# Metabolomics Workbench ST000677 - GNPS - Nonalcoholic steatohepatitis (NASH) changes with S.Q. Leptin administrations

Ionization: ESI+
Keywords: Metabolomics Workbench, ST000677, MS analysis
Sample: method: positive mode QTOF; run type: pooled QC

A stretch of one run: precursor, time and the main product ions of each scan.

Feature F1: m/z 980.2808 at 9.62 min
147.0649:0.005
207.0310:0.008
221.0836:0.031
281.0511:0.068
295.1031:0.014
341.0179:0.030
355.0700:0.071
369.1218:0.009
415.0378:0.016
429.0890:0.116
503.1080:0.100
963.2546:0.022
977.1478:0.009
980.2800:1.000

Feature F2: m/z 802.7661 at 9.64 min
161.1329:0.047
184.0719:0.072
264.2673:0.060
481.4156:0.034
501.3999:0.054
502.3979:0.180
502.4957:0.047
503.4038:0.378
505.4238:0.192
507.4399:0.044
522.5249:0.074
527.4075:0.096
528.4116:0.330
529.4180:0.329
531.4329:0.040
545.4614:0.059
547.4692:0.074
557.4606:0.027
561.4973:0.024
573.4896:0.085
577.5198:0.182
578.5224:0.710
579.5259:1.000
587.5095:0.024
601.5193:0.641
784.7527:0.348
785.6669:0.083

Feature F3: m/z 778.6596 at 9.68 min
221.0469:0.147
237.0402:0.046
461.2951:0.060
473.3327:0.240
479.4087:0.350
481.4253:0.926
491.4101:0.066
493.4265:0.218
505.4264:0.281
507.4412:0.515
519.4397:0.453
521.4547:0.112
522.5258:0.103
533.4539:0.250
535.4677:0.259
547.4726:0.302
561.4844:0.610
563.4998:0.054
575.5007:0.437
577.5122:0.048
589.5167:0.133
603.5342:0.109
725.6073:0.074
743.6146:1.000
760.6559:0.062
760.7578:0.079
761.6310:0.156
761.6703:0.043

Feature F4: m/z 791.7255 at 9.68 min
261.2181:0.087
491.4101:0.305
492.4113:0.539
493.4234:0.540
494.4284:0.866
495.4371:0.502
496.4435:0.806
517.4236:0.536
518.4285:1.000
519.4404:0.268
520.4409:0.491
521.4540:0.095
522.4616:0.191
545.4547:0.308
546.4585:0.674
547.4692:0.131
548.4716:0.355
550.4892:0.090
573.4861:0.206
574.4899:0.920
575.5022:0.338
576.5071:0.980
601.5167:0.119
602.5225:0.413
604.5367:0.139
756.6567:0.157
774.6649:0.619
789.1747:0.069

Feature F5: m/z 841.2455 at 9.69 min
285.2316:0.100
339.2868:0.140
371.1023:0.211
519.4438:0.367
521.4540:1.000
522.4559:0.244
541.4111:0.188
542.4261:0.093
543.4444:0.286
545.4586:0.179
549.4957:0.097
567.4370:0.287
569.4598:0.275
570.4537:0.189
573.4888:0.544
574.4852:0.098
575.5063:0.528
577.5178:0.096
595.4784:0.152
597.4808:0.156
601.5161:0.387
602.5305:0.098
603.5333:0.094
623.5140:0.106
823.6912:0.501
824.6770:0.130
824.7034:0.093
841.2570:0.175

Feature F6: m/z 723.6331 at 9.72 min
59.0622:0.015
480.4602:0.007
495.4388:0.005
551.3202:0.012
551.3460:0.008
607.3843:0.043
607.4049:0.022
608.5726:0.020
641.4987:0.006
663.4519:0.107
663.4906:0.006
664.4520:0.009
664.4792:0.006
706.4789:0.024
706.7299:0.036
723.6263:1.000

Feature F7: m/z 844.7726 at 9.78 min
261.2194:0.055
262.2249:0.046
263.2310:0.030
544.4453:0.069
545.4536:0.281
546.4590:0.575
547.4644:0.798
548.4750:0.677
549.4779:0.669
571.4678:0.084
572.4720:0.223
573.4791:0.312
574.4911:0.083
575.4944:0.119
577.5135:0.026
597.4865:0.111
598.4897:0.456
599.4945:0.658
600.5068:0.120
601.5070:0.193
603.5232:0.026
786.5990:0.026
809.6901:0.146
826.7014:0.034
827.7034:1.000
842.0282:0.026

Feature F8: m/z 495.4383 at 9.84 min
57.0702:0.011
85.1014:0.008
95.0884:0.006
97.0966:0.009
99.1124:0.006
102.1249:0.011
103.1352:0.008
151.1458:0.007
183.1738:0.009
211.2012:0.025
239.2393:0.021
278.2256:0.006
301.1393:0.028
326.2229:0.017
413.2648:0.183
477.2337:0.128
495.4374:1.000

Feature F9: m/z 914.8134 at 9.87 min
88.1118:0.040
339.2906:0.028
340.2856:0.029
573.5024:0.031
575.4987:0.075
576.5007:0.030
577.5179:0.175
578.5220:0.125
579.5278:0.086
597.4855:0.046
599.5086:0.066
600.4999:0.032
601.5153:0.319
602.5195:0.842
603.5247:1.000
604.5348:0.574
605.5397:0.589
614.4858:0.089
615.4103:0.037
615.4893:0.117
617.5160:0.072
626.5204:0.078
627.5238:0.104
641.4950:0.035
641.5168:0.047
879.7347:0.124
897.7397:0.809
911.8317:0.039

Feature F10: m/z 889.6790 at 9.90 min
88.1133:0.081
89.1155:0.010
573.4900:0.008
575.5074:0.032
576.5042:0.069
578.5206:0.012
590.4868:0.015
601.5211:0.144
602.5234:0.310
603.5315:0.046
604.5389:0.100
823.6692:0.007
823.6973:0.011
872.7416:0.034
889.6714:1.000

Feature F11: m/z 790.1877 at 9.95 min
124.9980:0.021
184.0728:1.000
185.0702:0.129
185.0827:0.069
186.0795:0.050
371.1017:0.027
490.4833:0.302
490.5076:0.133
491.4143:0.041
492.5269:0.184
493.4343:0.021
517.4042:0.021
517.4299:0.063
551.5369:0.043
573.4953:0.044
574.5097:0.022
575.5064:0.033
577.5252:0.155
579.5325:0.033
603.5416:0.045
757.7200:0.051
757.7550:0.076
771.8318:0.039
772.7123:0.026
772.7717:0.154
773.6758:0.039
773.7995:0.026

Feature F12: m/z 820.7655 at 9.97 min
262.2246:0.048
519.4416:0.130
520.4453:0.349
521.4521:0.591
522.4605:0.771
523.4661:0.936
524.4761:0.563
525.4792:0.572
545.4553:0.222
546.4611:0.782
547.4645:1.000
548.4752:0.476
549.4794:0.557
550.4905:0.155
551.4929:0.222
573.4882:0.151
574.4911:0.641
575.4958:0.933
576.5065:0.334
577.5104:0.467
579.5242:0.057
602.5219:0.234
603.5280:0.345
604.5412:0.051
605.5419:0.087
785.6942:0.168
803.7074:0.585
818.1107:0.067

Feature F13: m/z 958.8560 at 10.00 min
88.1122:0.149
369.3512:0.023
873.6956:0.054
875.7131:0.034
876.7119:1.000
900.7152:0.449
941.7808:0.023
955.7689:0.022

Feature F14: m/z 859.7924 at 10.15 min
261.2219:0.059
339.2903:0.058
538.4946:0.058
559.4716:0.260
560.4756:0.503
561.4880:0.539
562.4924:1.000
563.5029:0.367
564.5069:0.700
572.4781:0.062
573.4883:0.131
574.4913:0.294
575.5064:0.074
576.5057:0.159
578.5250:0.102
585.4886:0.157
586.4910:0.382
587.5067:0.076
588.5089:0.176
590.5237:0.050
599.5021:0.328
600.5074:0.765
601.5182:0.287
602.5235:0.685
824.7194:0.125
841.8218:0.073
842.7337:0.795
857.0234:0.056

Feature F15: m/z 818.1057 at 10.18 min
184.0682:0.283
184.0760:0.613
185.0733:0.284
518.5159:0.316
520.5571:0.476
575.4967:1.000
577.5046:0.835
577.5300:0.501
799.6762:0.196
799.8139:0.393

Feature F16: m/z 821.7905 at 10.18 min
263.2361:0.037
313.2738:0.025
520.4432:0.037
521.4581:0.213
522.4614:0.360
523.4727:0.528
524.4764:0.845
547.4739:0.566
548.4771:1.000
549.4886:0.228
550.4925:0.449
551.5044:0.036
552.5060:0.070
575.5050:0.390
576.5087:0.851
577.5178:0.079
578.5229:0.182
603.5306:0.037
604.5405:0.107
786.7124:0.022
804.7179:0.081
819.1237:0.039

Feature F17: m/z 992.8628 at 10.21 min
88.1127:0.132
601.5041:0.008
601.5320:0.013
603.5344:0.105
975.7927:0.019
989.7328:0.014
992.8633:1.000

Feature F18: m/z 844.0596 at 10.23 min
184.0729:0.378
285.2350:0.235
547.4761:0.326
571.4830:0.222
573.4778:1.000
575.5018:0.445
599.5058:0.114
599.5248:0.341
601.5307:0.341

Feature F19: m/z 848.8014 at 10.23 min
261.2194:0.023
262.2238:0.023
263.2368:0.025
313.2733:0.033
314.2799:0.029
524.4785:0.023
547.4721:0.099
548.4773:0.284
549.4836:0.452
550.4918:0.566
551.4969:0.664
552.5067:0.254
553.5114:0.266
573.4868:0.219
574.4917:0.767
575.4965:1.000
576.5078:0.463
577.5112:0.553
578.5253:0.086
579.5239:0.109
601.5160:0.045
602.5207:0.210
603.5272:0.280
604.5352:0.028
605.5458:0.035
813.7228:0.100
831.7390:0.352
846.0552:0.045

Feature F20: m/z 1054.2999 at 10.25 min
147.0659:0.006
184.0699:0.025
221.0836:0.046
266.9993:0.010
281.0520:0.053
295.1062:0.019
341.0212:0.030
355.0684:0.137
369.1338:0.009
415.0237:0.006
429.0892:0.075
503.1104:0.085
577.1253:0.014
577.1447:0.008
639.4776:0.006
796.6954:0.014
878.7607:0.007
1037.2195:0.007
1037.2842:0.023
1050.9077:0.005
1054.2998:1.000

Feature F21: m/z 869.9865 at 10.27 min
88.1140:0.256
184.0751:0.317
238.2428:0.234
265.2648:0.367
266.2728:0.267
285.2213:0.315
311.2553:0.371
548.4748:0.383
549.5054:0.365
551.5217:0.512
553.5172:0.439
573.5033:0.615
574.4921:0.578
575.4955:0.411
579.5356:0.393
587.6008:0.396
588.6057:0.396
589.5920:0.283
595.4686:0.456
597.4765:0.342
599.4959:0.476
601.5069:0.477
603.5312:0.325
606.5669:0.230
612.4941:0.481
782.5627:0.827
782.5840:0.805
852.7327:1.000

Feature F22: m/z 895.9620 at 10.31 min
88.1130:1.000
89.1159:0.378
116.1452:0.195
263.2575:0.298
550.4968:0.375
551.4953:0.953
551.5245:0.528
575.4952:0.227
576.4962:0.242
577.5194:0.384
578.5137:0.394
578.5323:0.529
579.5349:0.387
580.5165:0.397
580.5483:0.257
594.5400:0.202
597.4863:0.318
598.4749:0.232
599.4985:0.228
614.5927:0.235
623.5020:0.665
652.5769:0.242
827.6894:0.540
848.6790:0.362
878.7338:0.742
878.7664:0.351
879.7422:0.246
893.0063:0.283

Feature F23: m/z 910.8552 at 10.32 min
203.1800:0.039
262.2531:0.054
269.2257:0.050
287.2373:0.079
313.2687:0.035
327.2917:0.043
337.2751:0.040
339.2907:0.053
563.5013:0.149
565.5190:0.045
577.5210:0.210
587.5040:0.031
589.5200:1.000
591.5343:0.251
601.5232:0.041
611.5000:0.275
612.6104:0.093
613.5189:0.200
623.5048:0.252
625.5164:0.134
630.6200:0.067
637.5188:0.176
651.5361:0.048
828.7117:0.156
892.8493:0.599
893.7568:0.482
903.7457:0.035
907.8854:0.037

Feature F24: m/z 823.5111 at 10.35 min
239.2365:0.024
521.4557:0.026
522.4589:0.038
523.4727:0.620
524.4762:0.736
549.4880:0.884
550.4915:1.000
551.5029:0.249
552.5076:0.369
577.5196:0.474
578.5232:0.706
606.5538:0.026
806.7344:0.051
821.1281:0.031

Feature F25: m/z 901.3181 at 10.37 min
269.2289:0.051
270.2306:0.047
287.2384:0.065
288.2407:0.062
313.2749:0.066
314.2759:0.059
339.2886:0.051
340.2924:0.062
576.5056:0.089
577.5162:0.401
578.5213:0.930
579.5269:1.000
580.5283:0.224
596.8600:0.057
599.4998:0.090
600.5080:0.225
601.5129:0.408
602.5192:0.162
603.5340:0.139
604.5369:0.090
605.5376:0.049
625.5128:0.056
626.5222:0.287
627.5268:0.399
628.5288:0.093
883.7693:0.415
884.7762:0.209
901.3240:0.128

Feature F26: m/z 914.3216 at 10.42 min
608.8607:0.030
609.8664:0.330
610.8738:0.395
611.8801:0.291
612.8852:0.177
613.8867:0.068
914.3302:1.000

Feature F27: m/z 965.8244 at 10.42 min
59.0616:0.048
609.8644:0.032
609.8893:0.014
610.8616:0.051
611.8740:0.016
615.5395:0.014
864.7881:0.017
879.7319:0.017
879.7632:0.013
880.7526:0.580
883.7161:0.019
883.7703:0.026
905.7440:0.028
905.7765:0.042
907.7567:0.026
948.7996:0.040
965.8314:1.000

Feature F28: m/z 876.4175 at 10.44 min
263.2364:0.039
264.2404:0.023
265.2513:0.025
313.2731:0.021
575.5020:0.501
576.5056:0.930
577.5125:0.635
578.5200:0.837
579.5244:0.319
601.5176:0.471
602.5214:1.000
603.5253:0.408
604.5364:0.098
605.5399:0.041
840.7451:0.028
841.7553:0.025
858.7639:0.140
859.7669:0.132

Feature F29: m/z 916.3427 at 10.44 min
610.8734:0.118
611.8791:0.791
612.8860:0.740
613.8917:0.385
614.8954:0.051
913.4159:0.018
916.3407:1.000

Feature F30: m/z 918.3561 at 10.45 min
611.9108:0.037
612.8873:0.276
613.8922:1.000
614.9000:0.278
615.8991:0.021
915.4179:0.024
918.3533:0.813

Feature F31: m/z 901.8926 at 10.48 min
245.2263:0.025
263.2373:0.072
264.2408:0.038
265.2527:0.058
266.2570:0.024
289.2531:0.045
290.2564:0.023
337.2731:0.025
339.2893:0.076
340.2939:0.048
575.5040:0.068
576.5082:0.123
577.5198:0.218
578.5222:0.321
599.5039:0.259
600.5070:0.392
601.5179:0.758
602.5214:1.000
603.5341:0.611
604.5369:0.806
605.5540:0.055
606.5515:0.115
627.5359:0.220
628.5385:0.392
630.5550:0.032
866.7695:0.182
884.7784:0.831
898.9316:0.087

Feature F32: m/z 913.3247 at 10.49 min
264.2678:0.024
287.2344:0.007
591.5330:0.067
592.5395:0.034
599.5002:0.008
600.5121:0.009
601.5193:0.010
602.5220:0.013
603.5333:0.012
604.5379:0.011
607.8516:0.018
608.8604:0.227
609.8662:0.275
610.8739:0.248
611.8811:0.147
612.8851:0.090
613.5204:0.019
613.8898:0.033
614.5223:0.010
614.6250:0.023
625.5153:0.016
626.5269:0.008
628.5339:0.007
639.5345:0.007
894.8629:0.120
895.8660:0.092
896.7824:0.016
913.3223:1.000

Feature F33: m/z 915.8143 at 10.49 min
59.0621:0.047
593.5427:0.011
609.8659:0.018
610.8724:0.183
611.8792:0.468
612.8862:0.361
613.8903:0.128
614.8953:0.017
616.5408:0.013
618.5555:0.012
633.6410:0.015
897.8797:0.060
898.7861:0.012
915.8148:1.000

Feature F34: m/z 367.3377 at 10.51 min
88.1124:1.000
89.1156:0.325
135.1180:0.025
147.1152:0.022
159.1147:0.037
161.1329:0.030
227.1783:0.024
255.2123:0.026
322.3047:0.030
367.3380:0.731

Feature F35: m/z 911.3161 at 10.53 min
102.1274:0.033
315.2694:0.064
563.4966:0.070
578.5173:0.083
603.5426:0.061
604.5389:0.024
605.8480:0.049
606.8257:0.069
606.8474:0.221
607.8315:0.080
607.8583:0.261
608.8596:0.056
608.8792:0.057
609.8646:0.157
610.8615:0.081
611.8603:0.080
612.8786:0.049
613.8865:0.024
627.5200:0.115
628.5259:0.033
628.5544:0.025
654.5414:0.034
654.5897:0.025
829.7184:0.024
892.7691:0.123
905.7650:0.685
908.8960:0.040
911.3035:1.000

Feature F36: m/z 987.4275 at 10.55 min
88.1112:0.154
102.1295:0.035
116.1449:0.019
599.4778:0.029
604.5389:0.014
829.7241:0.101
829.7483:0.129
851.8266:0.017
852.7977:0.256
882.7542:0.017
905.7376:0.146
905.7820:0.252
927.7277:0.071
929.7598:0.089
954.9781:0.036
987.4198:1.000

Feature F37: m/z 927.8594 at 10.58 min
203.1792:0.069
269.2258:0.057
287.2367:0.101
288.2390:0.051
313.2700:0.047
315.2673:0.059
339.2883:0.131
340.2930:0.066
341.3041:0.061
577.5181:0.245
578.5236:0.477
579.5342:0.056
580.5336:0.096
603.5356:0.311
604.5386:0.586
605.5498:0.489
606.5552:0.907
625.5188:0.194
626.5228:0.442
627.5352:0.461
628.5397:0.826
630.5526:0.105
653.5532:0.244
654.5555:0.572
892.7852:0.092
909.8868:0.051
910.7962:1.000
924.8624:0.079

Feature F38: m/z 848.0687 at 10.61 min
261.2195:0.152
313.2701:0.167
547.4546:0.414
548.4557:0.055
548.4846:0.332
549.4695:0.940
549.4927:0.442
549.5139:0.166
550.4952:1.000
551.4958:0.277
551.5174:0.332
552.4956:0.277
573.4855:0.113
574.4921:0.888
575.4882:0.481
575.5126:0.388
576.5051:0.550
576.5261:0.283
577.5367:0.454
601.5126:0.723
602.5057:0.405
602.5421:0.289
812.7220:0.134
830.7388:0.408
830.7804:0.408

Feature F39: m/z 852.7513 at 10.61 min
550.4890:0.047
551.5021:0.243
552.5065:0.565
553.5099:0.580
577.5188:0.294
578.5225:0.916
579.5253:1.000
580.5384:0.028
581.5399:0.037
607.5558:0.026
835.7684:0.032

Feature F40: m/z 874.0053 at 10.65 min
263.2292:0.108
264.2639:0.080
314.2863:0.074
551.5001:0.054
552.5214:0.054
573.4810:0.254
574.4915:0.379
575.5079:0.576
576.5023:1.000
577.5153:0.278
578.5188:0.188
591.5247:0.112
591.5494:0.107
599.5057:0.620
600.5034:0.909
601.5223:0.170
602.5125:0.124
602.5304:0.178
786.6017:0.039
838.7303:0.047
856.7349:0.365
856.7717:0.105

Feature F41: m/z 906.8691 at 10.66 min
576.5083:0.037
577.5100:0.061
578.5175:0.028
579.5237:0.031
601.5203:0.031
602.5250:0.071
603.5263:0.277
604.5327:0.568
605.5411:0.883
606.5456:1.000
607.5497:0.756
608.5574:0.275
609.5646:0.153
631.5624:0.042
632.5649:0.076
633.5668:0.061
889.8066:0.146
903.9265:0.026

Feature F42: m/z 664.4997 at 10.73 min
161.1317:0.075
367.3321:0.054
369.3506:1.000
495.2629:0.115
496.2722:0.147
552.3275:0.086
608.3819:0.127
629.5253:0.396
646.6243:0.075
647.5470:0.094

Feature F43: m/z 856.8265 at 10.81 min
551.5027:0.050
552.5016:0.050
553.5063:0.087
554.4745:0.007
554.5121:0.107
555.5219:0.071
579.5350:0.077
580.5355:0.062
581.5378:0.166
582.5406:0.211
583.5475:0.172
610.5715:0.019
611.5712:0.006
761.4963:0.007
791.5528:0.025
852.8366:0.015
854.0119:0.005
856.8155:1.000

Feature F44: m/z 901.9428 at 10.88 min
265.2522:0.023
577.5164:0.046
578.5189:0.045
599.5084:0.043
600.5029:0.070
601.5196:0.429
602.5202:1.000
602.6213:0.027
603.5363:0.252
604.5400:0.516
627.5398:0.033
628.5447:0.077
630.5557:0.023
883.7703:0.031
884.7841:0.202
884.8739:0.026

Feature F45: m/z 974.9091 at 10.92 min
88.1121:0.089
603.5228:0.009
603.5685:0.012
605.5623:0.019
663.6353:0.014
826.8101:0.007
871.7758:0.014
872.7637:0.028
872.7869:0.011
872.8154:0.018
873.7764:0.273
914.7203:0.007
935.8082:0.015
956.9138:0.014
956.9452:0.030
957.8236:0.017
957.8664:0.015
957.9456:0.012
974.9047:1.000

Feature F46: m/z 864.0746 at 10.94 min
563.5370:0.443
564.5434:1.000
576.4980:0.022
577.5146:0.097
578.5251:0.204
589.5517:0.529
590.5603:0.999
603.5322:0.022
604.5428:0.075
846.8036:0.272

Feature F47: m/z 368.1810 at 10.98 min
88.1131:1.000
89.1157:0.408
90.1183:0.078
145.1020:0.034
147.1155:0.058
149.1292:0.023
161.1353:0.024
203.1735:0.020
322.2987:0.026
323.3169:0.034

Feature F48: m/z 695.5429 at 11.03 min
161.1323:0.022
243.2112:0.024
327.2298:0.036
369.3527:0.751
370.3549:1.000
579.5374:0.030
580.5381:0.638

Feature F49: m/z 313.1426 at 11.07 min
65.0423:0.042
81.0699:0.021
91.0556:0.631
105.0291:0.079
109.1062:0.027
121.0283:0.029
147.1307:0.021
149.0230:1.000
187.0350:0.024
193.1225:0.032
205.0845:0.410
217.1861:0.026
239.0680:0.054
245.2281:0.036
253.2248:0.069
257.2303:0.056
269.0482:0.028
295.2269:0.040
296.1957:0.159

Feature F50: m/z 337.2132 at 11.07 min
59.0626:1.000
279.1033:0.029
337.2123:0.477

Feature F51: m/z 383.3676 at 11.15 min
102.1260:0.019
121.1013:0.026
133.0999:0.022
135.1161:0.025
147.1174:0.054
149.1311:0.019
161.1311:0.062
163.1474:0.021
175.1460:0.034
203.1753:0.020
243.2115:0.022
247.2402:0.020
301.1417:0.890
301.2896:0.053
383.3655:1.000
